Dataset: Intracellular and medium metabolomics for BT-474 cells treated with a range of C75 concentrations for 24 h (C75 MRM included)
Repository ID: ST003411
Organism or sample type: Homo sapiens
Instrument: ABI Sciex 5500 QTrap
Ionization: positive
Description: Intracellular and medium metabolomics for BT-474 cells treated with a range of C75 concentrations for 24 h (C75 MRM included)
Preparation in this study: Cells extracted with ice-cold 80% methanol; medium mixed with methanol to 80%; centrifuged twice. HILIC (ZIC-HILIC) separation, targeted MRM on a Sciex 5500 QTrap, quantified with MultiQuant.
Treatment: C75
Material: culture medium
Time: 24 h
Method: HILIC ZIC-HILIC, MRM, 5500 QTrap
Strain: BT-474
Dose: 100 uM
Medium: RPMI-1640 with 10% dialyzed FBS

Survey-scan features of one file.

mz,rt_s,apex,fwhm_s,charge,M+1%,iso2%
456.800,254,6.9e2,3,-,-,-
456.800,257,1.1e3,4,-,-,-
86.096,265,1.1e7,31,-,-,-
69.070,265,1.0e7,17,-,-,-
456.800,270,5.8e2,5,-,-,-
122.027,359,3.0e6,16,-,-,-
90.055,382,2.5e6,11,-,-,-
76.039,414,1.1e6,10,-,-,-
122.027,424,2.9e6,54,-,-,-
122.027,540,1.8e6,23,-,-,-
60.080,623,2.7e6,25,-,-,-
